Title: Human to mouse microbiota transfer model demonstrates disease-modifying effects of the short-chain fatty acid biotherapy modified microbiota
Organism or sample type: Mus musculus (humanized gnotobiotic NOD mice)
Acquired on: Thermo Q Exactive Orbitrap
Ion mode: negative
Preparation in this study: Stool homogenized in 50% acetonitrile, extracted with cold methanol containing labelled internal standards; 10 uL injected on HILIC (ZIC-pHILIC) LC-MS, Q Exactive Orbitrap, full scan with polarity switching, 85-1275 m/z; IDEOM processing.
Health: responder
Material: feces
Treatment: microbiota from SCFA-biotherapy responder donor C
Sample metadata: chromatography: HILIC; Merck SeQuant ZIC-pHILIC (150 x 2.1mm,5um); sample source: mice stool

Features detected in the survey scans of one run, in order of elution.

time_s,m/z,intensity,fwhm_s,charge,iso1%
498,152.0352,3.4e5,27,-,-
499,163.0070,4.1e5,14,-,-
499,258.0440,3.5e5,12,-,-
499,349.1609,3.4e5,37,-,-
499,414.1399,2.6e5,5,-,-
499,265.0367,2.5e5,7,-,-
499,359.1460,2.5e5,16,-,-
499,187.0802,2.4e5,9,-,-
499,276.0866,2.3e5,7,-,-
500,242.1031,2.7e6,64,-,-
500,141.0192,1.1e6,17,-,-
500,517.1340,3.5e5,25,-,-
500,301.1406,2.9e5,23,-,-
500,350.1242,2.8e5,24,-,-
501,276.1097,8.3e5,15,-,-
501,350.1840,5.5e5,15,-,-
501,378.1776,3.1e5,14,-,-
501,237.0764,2.6e5,7,-,-
501,202.0516,2.4e5,8,-,-
502,197.0565,6.2e5,57,-,-
502,350.0714,6.1e5,14,-,-
502,126.0671,4.4e5,11,-,-
502,284.1258,3.9e5,51,-,-
502,271.1302,3.5e5,40,-,-
502,398.1365,3.1e5,13,-,-
503,399.0805,2.1e6,23,2,42
503,349.1403,6.1e5,23,-,-
503,271.0941,6.0e5,21,-,-
503,186.0409,4.3e5,37,-,-
503,576.3136,2.6e5,11,-,-
503,226.0828,2.4e5,19,-,-
503,219.0777,2.4e5,5,-,-
503,453.1002,2.3e5,11,-,-
504,125.0355,2.9e5,20,-,-
505,799.1718,8.6e5,19,-,-
505,185.0642,4.9e5,23,-,-
505,280.1186,3.1e5,34,-,-
505,376.1037,2.7e5,14,-,-
506,579.1344,8.1e5,25,1,28
506,169.0142,4.6e5,15,-,-
506,166.0178,4.4e5,10,-,-
506,288.0811,4.2e5,18,-,-
506,243.1067,2.6e5,15,-,-
506,216.0510,1.9e6,17,-,-
506,295.1297,1.6e6,76,-,-
506,103.0399,5.9e5,24,-,-
506,300.0723,4.5e5,36,-,-
506,293.0664,3.9e5,33,-,-
506,253.1192,3.2e5,50,-,-
506,433.1242,2.9e5,10,-,-
506,367.1505,2.7e5,11,-,-
506,314.0879,2.6e5,5,-,-
506,323.1227,2.5e5,15,-,-
506,309.1457,2.5e5,39,-,-
507,399.1004,1.7e6,12,1,17
507,253.0716,1.6e6,73,-,-
507,385.1129,8.1e5,22,-,-
507,568.1376,6.6e5,22,-,-
507,158.0457,5.4e5,35,-,-
507,167.0459,4.8e5,15,-,-
507,383.1268,4.4e5,33,-,-
507,289.5657,4.2e5,32,-,-
507,343.0818,3.7e5,56,-,-
507,139.0512,3.5e5,42,-,-
507,389.1081,3.3e5,24,-,-
507,800.1738,3.2e5,15,-,-
507,364.1511,2.8e5,18,-,-
507,191.0922,2.5e5,4,-,-
507,237.0877,2.3e5,12,-,-
507,248.0571,2.3e5,12,-,-
508,178.0409,5.3e5,15,-,-
508,183.0773,3.5e5,43,-,-
508,277.1191,3.2e5,24,-,-
508,113.0607,2.6e5,10,-,-
509,283.0641,2.5e6,20,2,33
509,208.0614,1.1e6,19,-,-
509,315.1676,4.8e5,23,-,-
509,122.9675,3.4e5,22,-,-
509,233.0123,3.4e5,22,-,-
509,363.1205,2.5e5,12,-,-
509,489.1972,2.5e5,6,-,-
510,136.9912,6.6e5,12,-,-
510,255.0719,4.6e5,26,-,-
510,164.0716,2.8e5,14,-,-
510,319.1298,2.7e5,50,-,-
510,308.0773,2.6e5,9,-,-
510,210.0406,2.5e5,13,-,-
510,233.0235,2.3e5,9,-,-
511,276.0981,3.5e5,10,-,-
511,153.0558,3.3e5,23,-,-
511,463.0871,2.6e5,8,-,-
512,300.1087,4.8e5,43,-,-
512,220.0284,3.7e5,20,-,-
512,282.1458,3.1e5,14,-,-
512,563.1491,2.9e5,15,-,-
512,364.1037,2.9e5,13,-,-
513,192.0665,1.7e6,15,-,-
513,244.1298,1.2e6,54,-,-
513,200.0646,9.7e5,23,-,-
513,155.0713,4.7e5,32,-,-
513,215.0924,3.2e5,14,-,-
513,391.1176,2.8e5,8,-,-
513,292.0493,2.7e5,24,-,-
513,235.1191,2.3e5,24,-,-
514,190.0728,1.3e6,19,-,-
514,374.1798,7.8e5,16,-,-
514,239.0669,4.1e5,32,-,-
514,111.0086,4.1e5,27,-,-
514,180.0382,3.9e5,18,-,-
514,201.0878,3.3e5,46,-,-
514,350.0889,2.8e5,31,-,-
514,272.0605,2.8e5,15,-,-
515,251.0560,1.7e6,20,-,-
515,221.0124,1.1e6,15,-,-
515,248.0783,5.7e5,18,-,-
515,421.1326,4.0e5,56,-,-
515,347.1131,3.5e5,15,-,-
515,253.0830,2.9e5,33,-,-
515,278.1024,2.5e5,16,-,-
515,183.0410,2.4e5,17,-,-
516,248.1037,1.6e6,16,-,-
516,178.0508,6.5e5,23,-,-
516,262.1192,5.6e5,20,-,-
516,333.1097,3.5e5,25,-,-
516,216.0597,2.8e5,19,-,-
516,225.0405,2.8e5,24,-,-
516,122.0659,2.6e5,28,-,-
516,249.0876,7.0e5,25,-,-
516,317.1141,6.3e5,29,-,-
516,339.1200,3.6e5,23,-,-
516,142.0330,3.3e5,22,-,-
516,306.1458,2.5e5,13,-,-
516,232.0282,2.3e5,10,-,-
517,132.0665,1.3e6,15,-,-
517,206.9967,1.0e6,16,-,-
518,211.0722,2.6e6,40,1,12
518,257.0666,2.1e6,31,-,-
518,128.0352,1.6e6,21,-,-
518,333.0283,5.3e5,56,-,-
518,290.0669,4.4e5,23,-,-
518,336.1673,3.5e5,14,-,-
518,393.1304,2.5e5,9,-,-
519,111.0199,1.5e6,12,-,-
519,367.1249,5.2e5,19,-,-
519,129.0556,4.1e5,27,-,-
519,414.1403,3.4e5,22,-,-
519,119.0500,3.1e5,29,-,-
519,398.1574,3.0e5,10,-,-
520,163.0399,2.5e6,14,1,11
520,142.0508,2.2e6,46,-,-
520,156.0301,7.4e5,17,-,-
520,401.1084,5.0e5,31,-,-
520,384.1299,3.3e5,44,-,-
520,211.0810,3.0e5,35,-,-
520,156.0774,2.9e5,11,-,-
520,250.0939,2.8e5,10,-,-
520,265.1192,2.5e5,19,-,-
521,282.0577,5.3e5,16,-,-
521,557.1412,4.6e5,39,-,-
521,240.0989,3.6e5,16,-,-
521,238.0361,2.9e5,15,-,-
522,287.0925,1.3e6,15,-,-
522,139.0399,1.3e6,25,-,-
522,299.1244,6.6e5,36,-,-
522,247.0392,3.7e5,14,-,-
522,341.1827,3.6e5,14,-,-
522,353.1349,3.5e5,17,-,-
522,249.0616,3.0e5,25,-,-
522,354.1191,2.8e5,37,-,-
523,298.0925,8.6e5,16,-,-
523,267.1236,5.9e5,36,-,-
523,143.0460,5.0e5,12,-,-
523,212.1039,4.4e5,23,-,-
523,368.0985,3.7e5,41,-,-
523,262.0389,3.4e5,25,-,-
523,565.1180,3.0e5,15,-,-
523,367.1509,2.5e5,15,-,-
524,125.0242,1.4e6,30,-,-
524,191.0019,7.6e5,12,-,-
524,162.0771,6.5e5,16,-,-
524,157.0505,6.3e5,23,-,-
524,185.0566,5.8e5,32,-,-
524,261.0619,5.3e5,66,-,-
524,381.1308,3.7e5,30,-,-
524,179.0184,3.0e5,15,-,-
524,227.1036,3.0e5,38,-,-
524,177.0672,3.0e5,21,-,-
524,186.0228,2.8e5,18,-,-
524,257.0783,2.8e5,38,-,-
524,226.1085,2.4e5,6,-,-
524,677.4957,2.3e5,11,-,-
525,198.0407,6.7e5,39,-,-
525,345.1783,3.1e5,29,-,-
525,273.1097,3.0e5,26,-,-
526,149.0719,8.9e5,20,-,-
526,218.0126,3.5e5,22,-,-
526,117.0192,3.1e5,6,-,-
526,182.0820,3.0e5,20,-,-
526,161.0588,2.9e5,8,-,-
526,227.0231,2.7e5,13,-,-
